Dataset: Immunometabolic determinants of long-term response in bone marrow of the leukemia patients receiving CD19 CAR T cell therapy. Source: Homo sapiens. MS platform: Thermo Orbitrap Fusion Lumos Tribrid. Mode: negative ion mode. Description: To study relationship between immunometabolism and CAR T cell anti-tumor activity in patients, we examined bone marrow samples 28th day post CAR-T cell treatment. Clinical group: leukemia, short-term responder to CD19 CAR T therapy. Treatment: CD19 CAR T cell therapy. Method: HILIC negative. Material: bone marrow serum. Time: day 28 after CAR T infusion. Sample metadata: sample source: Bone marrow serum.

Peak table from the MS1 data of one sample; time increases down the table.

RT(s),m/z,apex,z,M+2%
541,260.8923,8.5e4,-,-
541,307.9590,8.4e4,-,-
541,307.1148,8.1e4,-,-
541,276.8951,7.9e4,-,-
541,358.8695,7.7e4,-,-
541,252.9243,7.5e4,-,-
541,220.8999,6.7e4,-,-
541,355.0883,2.7e5,1,-
541,198.9833,1.2e5,-,-
541,215.0673,1.2e5,-,-
541,132.8678,6.8e4,-,-
541,246.9501,6.7e4,-,-
542,174.0520,6.2e5,-,-
542,217.0829,4.7e5,-,-
542,279.0721,1.9e5,-,-
542,239.0652,9.1e4,-,-
542,339.2005,8.0e4,-,-
542,297.1529,7.3e4,-,-
542,325.1846,1.6e5,-,-
542,114.0275,1.4e5,-,-
542,300.0491,1.0e5,-,-
542,494.9386,8.5e4,-,-
542,203.0309,6.9e4,-,-
543,291.0835,6.4e5,-,-
543,111.0088,6.0e5,-,-
543,229.0119,3.6e5,-,-
543,88.0404,3.1e5,-,-
543,115.0036,3.0e5,-,-
543,472.9564,1.5e5,-,-
543,113.0213,1.2e5,-,-
543,299.9581,7.5e4,-,-
543,374.9789,6.4e5,1,52
543,378.9748,2.3e5,-,-
543,194.0386,1.5e5,-,-
543,130.0873,1.1e5,-,-
543,474.9531,9.2e4,-,-
545,463.9542,2.8e5,1,-
545,247.0936,1.2e5,-,-
545,485.9365,6.6e4,-,-
546,348.0008,4.3e5,-,-
546,186.1248,3.6e5,1,-
546,351.0565,1.1e6,1,-
546,601.7778,4.6e5,2,-
546,461.9651,3.3e5,1,-
546,171.0663,1.7e5,-,-
546,425.9981,1.7e5,-,-
547,129.0557,2.2e5,-,-
547,366.9849,1.1e5,-,-
547,710.9803,9.8e4,1,-
547,351.9966,1.1e5,-,-
548,172.1092,2.7e5,1,-
548,342.0107,9.2e4,-,-
549,266.0881,9.2e4,-,-
549,203.0673,4.7e5,-,-
549,185.0568,3.1e5,-,-
549,215.0672,6.8e4,-,-
550,159.1139,2.0e5,-,-
550,145.0506,8.8e4,-,-
550,343.1201,7.5e4,-,-
550,289.0677,2.3e5,-,-
550,271.0572,2.3e5,-,-
550,171.0411,2.3e5,-,-
550,236.1055,1.9e5,1,-
550,221.1548,1.4e5,1,-
551,293.1760,8.1e5,1,-
551,119.0170,3.6e5,-,-
551,145.0618,1.5e5,-,-
551,296.0868,1.4e5,-,-
551,242.1763,1.4e5,-,-
551,128.0353,1.2e5,-,-
551,309.1706,1.1e5,-,-
551,245.9838,8.2e4,-,-
552,233.0780,1.9e5,-,-
552,187.1200,1.8e5,-,-
552,357.1043,1.3e5,-,-
553,73.0295,7.0e5,-,-
553,344.0338,4.1e5,-,-
553,298.0099,2.6e5,-,-
553,200.9729,1.0e5,-,-
553,344.0539,9.8e4,-,-
553,171.9634,8.0e4,-,-
553,123.9464,7.2e4,-,-
553,688.9981,6.1e5,1,10
553,226.9761,4.0e5,-,-
553,75.0087,3.7e5,-,-
553,245.9945,1.7e5,-,-
553,143.0713,9.5e4,-,-
553,687.0029,9.1e4,-,-
553,156.9828,7.2e4,-,-
554,345.0072,2.3e5,-,-
554,155.0017,2.3e5,-,-
554,178.2961,1.4e5,-,-
554,317.1104,1.4e5,-,-
554,288.0045,9.3e4,-,-
554,244.0153,8.2e4,-,-
554,158.9624,7.6e4,-,-
554,350.9551,6.9e4,-,-
555,256.0152,5.7e5,-,-
555,280.0431,4.4e5,-,-
555,348.9981,3.9e5,-,-
555,227.9839,3.7e5,-,-
555,86.0003,3.3e5,-,-
555,185.9493,1.0e5,-,-
555,212.0252,8.2e4,-,-
555,119.0349,4.0e5,-,-
555,103.0401,3.6e5,-,-
555,85.9986,2.8e5,-,-
555,116.0717,1.5e5,-,-
555,104.9280,1.0e5,-,-
555,223.0460,9.2e4,-,-
555,201.0517,8.2e4,-,-
555,203.9600,8.0e4,-,-
556,103.9202,1.6e5,-,-
556,114.9331,1.5e5,-,-
556,255.1073,8.6e4,-,-
556,260.0890,6.7e4,-,-
556,337.2397,6.7e4,-,-
556,129.0557,2.5e5,-,-
556,151.0708,1.2e5,-,-
556,259.0223,7.5e4,-,-
557,320.0626,3.7e5,-,-
557,302.0518,2.6e5,-,-
557,204.0149,9.5e4,-,-
557,343.1191,7.4e4,-,-
557,114.0275,5.4e5,-,-
557,291.0833,9.3e4,-,-
557,205.0353,6.9e4,-,-
558,470.6693,2.6e5,2,-
558,196.9760,1.7e5,-,-
559,97.9594,6.4e5,-,-
559,79.9573,6.0e5,-,-
559,195.9268,4.6e5,-,-
559,176.9170,4.6e5,-,-
559,441.9627,3.6e5,1,-
559,252.9148,1.6e5,-,-
559,369.0394,1.4e5,-,-
559,306.9979,1.3e5,-,-
559,293.0123,1.2e5,-,-
559,288.9873,1.1e5,-,-
559,176.9337,9.7e4,-,-
559,175.9371,9.3e4,-,-
559,216.9094,1.2e6,-,-
559,194.0386,5.9e5,-,-
559,218.9052,1.2e5,-,-
559,314.8772,1.2e5,-,-
559,265.9195,1.2e5,-,-
559,117.0557,1.1e5,-,-
559,85.0295,1.1e5,-,-
559,118.9986,9.0e4,-,-
559,292.8953,8.8e4,-,-
559,561.9126,8.5e4,-,-
559,178.9633,7.3e4,-,-
560,114.0276,6.2e5,1,-
560,209.0303,4.6e5,1,-
560,463.9448,3.5e5,1,-
560,173.0092,3.3e5,-,-
560,336.8592,1.6e5,-,-
560,176.0281,7.7e4,-,-
560,147.0299,1.7e5,-,-
560,265.0476,1.1e5,-,-
560,238.8915,8.5e4,-,-
560,275.0886,6.9e4,-,-
561,253.0323,3.7e5,-,-
561,227.1014,2.0e5,-,-
561,251.0321,1.2e5,-,-
561,146.0459,8.1e4,-,-
562,216.9189,1.6e5,-,-
562,261.0729,1.0e5,-,-
562,318.0945,2.5e5,-,-
562,251.0416,7.2e4,-,-
563,154.0623,6.7e5,1,-
563,213.0857,3.0e5,-,-
563,302.1472,1.4e5,-,-
563,200.9451,1.1e5,-,-
563,435.0456,1.1e5,-,-
563,461.9652,1.0e5,1,-
563,221.0602,8.0e4,-,-
563,96.9696,9.6e5,-,-
563,353.0597,5.4e5,1,-
563,274.1409,3.5e5,-,-
563,189.0995,3.1e5,1,-
563,155.0018,2.5e5,-,-
563,247.0573,1.5e5,-,-
563,229.0466,1.4e5,-,-
563,296.1229,8.0e4,-,-
563,341.9666,7.4e4,-,-
565,260.1252,1.7e5,-,-
565,195.0391,6.6e4,-,-
565,318.0201,8.4e5,1,9
565,114.0275,4.2e5,-,-
565,175.0183,2.9e5,-,-
565,177.0342,1.5e5,-,-
565,394.0058,1.3e5,-,-
565,415.9875,7.5e4,-,-
565,86.0247,6.8e4,-,-
566,120.0125,9.3e5,1,4
566,358.9654,2.2e5,-,-
566,336.9846,2.0e5,-,-
566,501.0231,1.9e5,-,-
566,151.9846,1.5e5,-,-
566,74.0069,1.5e5,-,-
566,523.0045,1.2e5,-,-
566,336.9942,1.0e5,-,-
566,380.9475,8.5e4,-,-
566,358.9760,2.0e5,-,-
566,161.0932,7.4e4,-,-
567,380.9579,1.3e5,-,-
568,131.0350,1.2e5,-,-
569,390.0416,1.0e5,-,-
570,368.0593,7.1e5,1,9
571,321.0073,2.3e5,1,-
571,425.0811,1.4e5,-,-
571,178.9727,1.3e5,-,-
571,154.9474,9.8e4,-,-
571,232.9248,9.0e4,-,-
571,194.9888,8.1e4,-,-
571,182.0320,6.9e4,-,-
571,172.9579,4.4e5,-,-
571,196.9943,9.2e4,-,-
571,337.1081,9.0e4,-,-
571,166.9838,7.6e4,-,-
571,403.0105,6.9e4,1,29
572,208.9346,9.0e4,-,-
573,94.9806,1.8e5,-,-
573,231.9786,1.8e5,-,-
574,240.8709,1.8e5,-,-
574,238.8701,1.2e5,-,-
574,237.8713,1.2e5,-,-
574,236.8705,7.1e4,-,-
575,158.9392,1.0e5,-,-
575,239.8713,7.7e4,-,-
575,342.9666,7.7e4,-,-
575,242.8729,7.2e4,-,-
576,142.0203,1.6e5,-,-
576,178.9602,1.2e5,-,-
577,116.9285,4.1e5,-,-
577,323.1462,1.7e5,-,-
577,201.0313,7.8e4,-,-
578,234.8723,1.1e5,-,-
579,238.9814,1.6e5,-,-
579,365.0318,1.1e5,-,-
579,285.0262,8.8e4,-,-
579,184.0103,7.2e4,-,-
580,236.9923,5.7e5,1,19
580,273.0104,7.6e4,-,-
580,203.0231,1.2e6,1,-
580,283.0286,6.6e5,1,-
580,260.9633,2.0e5,-,-
580,320.9720,1.0e5,-,-
580,277.0354,8.1e4,1,18
581,343.0374,6.5e5,1,27
581,379.0042,4.9e5,1,30
581,303.0224,2.4e5,1,-
581,254.9486,1.7e5,1,21
581,318.9830,6.7e4,-,-
584,485.1995,1.3e5,1,-
590,299.0174,6.9e4,-,-
593,410.9544,6.7e4,1,-
593,501.0270,6.6e4,-,-
596,361.0126,1.1e5,-,-
596,336.9499,9.4e4,-,-
597,359.0149,8.2e5,1,-
597,441.0181,9.6e4,-,-
599,73.0297,5.8e5,-,-
600,124.0404,1.3e5,1,-
601,517.0043,1.3e5,1,17
601,236.9482,9.8e4,-,-
606,119.0170,2.3e5,-,-
608,247.0136,1.1e5,-,-
609,548.9543,7.3e4,1,-
610,208.9309,1.5e5,-,-
610,174.9925,3.8e5,-,-
611,230.9802,1.7e5,-,-
611,532.9818,6.7e5,1,4
611,378.9852,2.1e5,-,-
612,220.9957,7.3e5,1,-
612,390.9648,4.5e5,-,-
612,202.9874,2.4e5,1,-
612,285.9894,1.5e5,-,-
612,215.9602,1.3e5,-,-
613,179.0382,1.0e5,-,-
614,217.0123,4.5e5,-,-
614,216.9960,1.5e5,-,-
614,456.9958,4.0e5,-,-
614,352.9273,2.1e5,-,-
614,201.9575,1.3e5,-,-
614,614.9856,1.1e5,1,-
614,288.9878,7.8e4,1,-
615,216.9905,1.1e5,-,-
617,293.0130,7.6e4,-,-
623,299.0062,6.8e5,1,-
626,115.0400,1.9e5,-,-
626,434.9304,7.5e4,-,-
629,276.9408,1.6e5,-,-
631,73.0297,5.9e5,-,-
636,121.0295,2.5e5,-,-
637,141.0218,7.5e4,-,-
638,87.0087,1.8e5,-,-
640,268.9421,3.3e5,-,-
641,115.0400,1.8e5,-,-
642,121.0295,2.4e5,-,-
643,115.0400,1.8e5,-,-
645,210.9100,8.0e4,-,-
645,143.0713,9.0e4,-,-
651,73.0296,6.1e5,-,-
654,138.0197,9.7e4,-,-
654,119.0349,2.3e5,-,-
674,129.0557,2.3e5,1,-
677,119.0349,2.1e5,-,-
677,381.0093,1.9e5,-,-
681,121.0295,2.6e5,-,-
682,116.0716,1.2e5,-,-
694,121.0295,2.7e5,-,-
697,121.0295,2.7e5,-,-
699,314.9787,1.5e5,-,-
700,122.0247,9.3e4,-,-
700,129.0557,2.4e5,-,-
700,87.0087,2.1e5,-,-
702,101.0245,2.7e5,-,-
702,115.0400,2.1e5,-,-
702,124.0404,1.5e5,-,-
703,171.1027,3.0e5,-,-
703,129.0557,2.4e5,-,-
704,121.0295,2.7e5,-,-
706,141.0218,7.2e4,-,-
706,129.0557,2.4e5,-,-
706,248.9604,1.2e5,-,-
708,185.1183,8.9e4,-,-
709,103.0400,3.0e5,-,-
713,151.0708,1.1e5,-,-
714,129.0557,2.6e5,-,-
714,208.9210,7.8e4,-,-
718,132.8678,1.2e5,-,-
718,132.9962,7.6e4,-,-
719,223.0200,1.2e5,-,-
722,134.8652,7.0e4,-,-
724,96.9696,3.2e5,-,-
724,171.0275,1.1e5,-,-
724,127.0012,9.3e4,-,-
724,111.0088,7.6e4,-,-
726,89.0267,1.8e5,-,-
726,178.9727,1.2e5,-,-
726,191.0198,8.0e5,-,-
726,305.0232,1.2e5,-,-
727,112.9884,2.0e5,-,-
733,115.0400,1.9e5,-,-
734,286.9508,9.3e4,-,-
734,217.0266,7.0e4,-,-
734,101.0244,2.4e5,1,-
734,87.0087,2.0e5,-,-
736,295.0048,1.2e5,-,-
737,299.0298,1.0e5,-,-
741,116.9287,9.9e5,-,-
745,273.8911,9.2e4,-,-
745,210.9736,6.8e4,-,-
747,213.0016,8.5e4,-,-
768,336.9100,1.1e5,-,-
781,194.9059,8.0e5,-,-
781,286.9120,3.3e5,-,-
781,272.8832,1.6e5,-,-
784,195.9058,1.2e5,-,-
793,315.9277,8.7e4,-,-
795,250.9816,1.0e5,-,-
800,294.8883,1.3e5,-,-
805,434.8616,1.3e5,-,-
806,73.0297,7.9e5,-,-
810,314.9280,5.0e5,-,-
810,293.8911,2.0e5,-,-
812,312.8990,6.8e4,-,-
814,292.8915,9.0e5,-,-
816,374.8947,2.5e5,-,-
818,209.9341,7.8e4,-,-
819,73.0294,9.0e5,-,-
819,334.9386,2.8e5,-,-
819,311.9017,9.6e4,-,-
822,288.9090,1.5e5,-,-
828,196.9943,7.0e5,-,-
829,208.9346,7.4e5,-,-
829,210.9315,3.1e5,-,-
829,227.2017,1.9e5,-,-
830,310.9022,4.5e5,-,-
830,280.9974,1.9e5,-,-
833,370.8689,1.3e5,-,-
854,113.9942,8.1e4,-,-
859,113.9941,9.9e4,-,-
872,113.9942,1.7e5,-,-
873,256.2363,5.4e5,-,-
889,73.0294,9.2e5,-,-
890,121.0295,6.0e5,-,-
893,73.0294,8.7e5,-,-
896,144.0455,5.8e5,1,-
896,129.0557,2.6e5,-,-
897,339.2000,8.9e5,-,-
897,179.0381,4.1e5,-,-
897,285.9998,3.0e5,-,-
897,113.9942,2.8e5,-,-
898,158.9391,1.0e6,-,-
898,242.1762,4.6e5,-,-
898,182.9886,2.4e5,-,-
898,102.0097,9.7e4,-,-
898,119.0169,1.1e6,-,-
898,113.9889,2.0e5,-,-
899,163.0765,2.6e5,-,-
